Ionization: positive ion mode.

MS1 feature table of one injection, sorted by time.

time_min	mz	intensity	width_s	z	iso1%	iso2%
11.00	279.093	5.7e4	2	1	16	-
11.00	241.978	3.9e4	2	-	-	-
11.00	316.054	3.3e4	1	-	-	-
11.00	88.952	2.8e4	2	-	-	-
11.00	198.938	1.5e4	1	-	-	-
11.00	77.038	1.4e4	1	-	-	-
11.00	131.084	1.1e4	1	-	-	-
11.00	231.905	9.7e3	7	-	-	-
11.00	368.844	8.0e3	2	-	-	-
11.00	229.142	6.2e3	2	-	-	-
11.01	182.985	4.9e4	27	-	-	-
11.01	287.888	2.2e4	23	-	-	-
11.01	200.995	1.2e4	32	-	-	-
11.01	307.904	6.4e3	23	-	-	-
11.01	323.876	5.5e3	26	-	-	-
11.02	247.891	5.2e3	6	-	-	-
11.02	111.968	1.3e4	20	-	-	-
11.03	219.899	6.6e3	6	-	-	-
11.03	260.925	5.3e3	3	-	-	-
11.03	218.151	8.9e3	15	-	-	-
11.03	218.971	7.9e3	4	-	-	-
11.04	261.895	5.5e3	13	-	-	-
11.05	305.900	6.3e3	16	-	-	-
11.11	219.896	6.7e3	2	-	-	-
11.15	142.968	1.3e4	2	-	-	-
11.15	236.939	8.2e3	17	-	-	-
11.16	219.899	6.2e3	3	-	-	-
11.18	218.148	1.2e4	3	-	-	-
11.19	219.896	6.2e3	3	-	-	-
11.20	219.899	5.8e3	3	-	-	-
11.20	155.975	5.1e3	8	-	-	-
11.21	173.000	9.3e3	18	-	-	-
11.22	273.951	1.2e4	24	-	-	-
11.25	218.974	5.8e3	8	-	-	-
11.28	273.955	1.2e4	2	-	-	-
11.28	232.930	5.2e3	6	-	-	-
11.36	218.151	1.4e4	15	-	-	-
11.36	236.070	3.4e4	26	-	-	-
11.38	236.939	7.4e3	8	-	-	-
11.43	236.073	3.3e4	2	-	-	-
11.49	219.899	5.3e3	4	-	-	-
11.50	279.094	5.2e4	2	-	-	-
11.50	241.978	3.3e4	2	-	-	-
11.50	88.951	2.7e4	1	-	-	-
11.50	77.037	2.1e4	1	-	-	-
11.50	198.938	1.6e4	2	-	-	-
11.50	188.918	1.2e4	3	-	-	-
11.50	100.111	1.1e4	1	-	-	-
11.50	88.020	1.1e4	1	-	-	-
11.50	350.833	1.1e4	2	-	-	-
11.50	220.871	1.0e4	3	-	-	-
11.50	500.794	5.4e3	3	-	-	-
11.57	271.913	9.2e3	2	-	-	-
11.57	236.070	3.6e4	10	-	-	-
11.59	271.916	9.3e3	3	-	-	-
11.61	290.941	6.1e3	3	-	-	-
11.61	220.023	5.1e3	8	-	-	-
11.64	257.975	5.2e3	28	-	-	-
11.66	236.073	3.7e4	6	-	-	-
11.70	230.889	8.7e3	14	-	-	-
11.70	271.916	7.8e3	10	-	-	-
11.71	257.975	5.7e3	2	-	-	-
11.72	236.070	3.7e4	6	-	-	-
11.75	257.979	5.2e3	2	-	-	-
11.75	232.927	5.6e3	11	-	-	-
11.83	236.070	3.9e4	8	-	-	-
11.83	218.151	1.5e4	23	-	-	-
11.86	218.148	1.4e4	2	-	-	-
11.88	232.930	5.3e3	4	-	-	-
11.89	218.151	1.5e4	6	-	-	-
11.89	236.073	3.8e4	3	-	-	-
11.92	158.026	2.7e4	80	-	-	-
